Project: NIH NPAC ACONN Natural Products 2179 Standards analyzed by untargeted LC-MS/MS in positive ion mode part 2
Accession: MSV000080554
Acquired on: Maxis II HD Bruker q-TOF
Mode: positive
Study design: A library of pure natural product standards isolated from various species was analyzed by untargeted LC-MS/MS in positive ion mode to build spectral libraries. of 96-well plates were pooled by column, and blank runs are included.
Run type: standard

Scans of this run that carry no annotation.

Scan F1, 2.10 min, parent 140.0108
strong (>30%): 78.9971 97.0069 99.0039
medium (5-30%): 77.9871 78.9605 80.9725 80.9929 96.0048 104.0130 106.0121 108.9701 117.0125 121.0293 122.9741 123.9765 124.9646 127.9903
weak (<5%): 125.9728

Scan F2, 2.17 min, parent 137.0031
strong (>30%): 86.0024 86.9926 95.0094 95.9986 104.0137
medium (5-30%): 72.9552 76.9987 77.9844 95.0521 97.0028 103.9254 116.0057 120.9625 125.0125
weak (<5%): 81.9943 106.9718 108.9869 113.0233

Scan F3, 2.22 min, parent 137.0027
strong (>30%): 86.0033 86.9926 95.0091 95.9985 104.0154
medium (5-30%): 76.9944 77.9881 78.0134 78.9915 87.9291 95.0537 97.0028 100.9811 102.9540 103.9770 105.0157 116.0064 125.0098

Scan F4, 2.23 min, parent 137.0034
strong (>30%): 86.9926 95.0092 95.9987 104.0144 116.0063
medium (5-30%): 77.9875 86.0017 86.9735 87.9951 95.1208 107.0018 125.0090
weak (<5%): 76.9965 78.9727 80.9917 84.0118 105.0133 122.9713

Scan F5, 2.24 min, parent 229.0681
strong (>30%): 98.9741 143.9823 168.9162 195.0002
medium (5-30%): 86.0949 87.9063 90.9557 100.9789 116.9739 116.9897 120.9395 150.9376 150.9490 152.9861 153.8949 168.9428 176.9901 186.9302

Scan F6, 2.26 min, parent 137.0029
strong (>30%): 86.9925 95.0090 95.9996 104.0146
medium (5-30%): 76.9968 77.9864 86.0026 87.9272 87.9964 97.0055 116.0064
weak (<5%): 78.9923 79.0196 80.0119 90.0010 90.0771 108.0125 134.9755

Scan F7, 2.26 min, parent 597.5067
strong (>30%): 528.4973
medium (5-30%): 154.9867 170.9590 172.9960 175.9890 247.9404 451.4943 498.4850 507.5078 519.4922 528.9979 529.5079 537.5059 565.9643
weak (<5%): 433.9512 519.9867 528.7076 545.9597

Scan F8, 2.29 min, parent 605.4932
strong (>30%): 152.9485 170.9582 545.4908
medium (5-30%): 123.9941 137.9227 155.9410 168.9634 171.9625 173.9423 188.9692 299.9357 321.9286 536.4833 544.4919 545.9861 546.4927 565.9667 575.4941

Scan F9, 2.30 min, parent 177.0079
strong (>30%): 95.0095 104.0144
medium (5-30%): 77.9892 86.0022 86.9945 87.9972 91.0524 96.0057 97.0010 105.0134 116.0068 117.0038 118.0003 125.0123 126.0108 147.0068
weak (<5%): 97.9928 146.0094

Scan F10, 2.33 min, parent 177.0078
strong (>30%): 86.0020 95.0095 96.0051 104.0142
medium (5-30%): 86.9923 97.0024 105.0143 108.9960 116.0062 117.0036 118.0004 125.0121 126.0118 146.0077 147.0052
weak (<5%): 76.9970 91.0525 174.9853

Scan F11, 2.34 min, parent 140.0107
strong (>30%): 97.0077 99.0037
medium (5-30%): 78.9973 79.0251 84.8806 86.9953 101.9956 104.9594 106.0086 108.9993 110.0118 110.9893 111.9592 115.0193 124.9646 125.9731
weak (<5%): 124.9884 129.9626

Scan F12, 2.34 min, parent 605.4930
strong (>30%): 152.9483 170.9584 545.4885 545.9868
medium (5-30%): 123.9907 137.9247 153.9375 155.9355 168.9662 171.9608 173.9449 188.9690 247.9309 544.4964 544.9929 565.9716 566.4814 575.4883
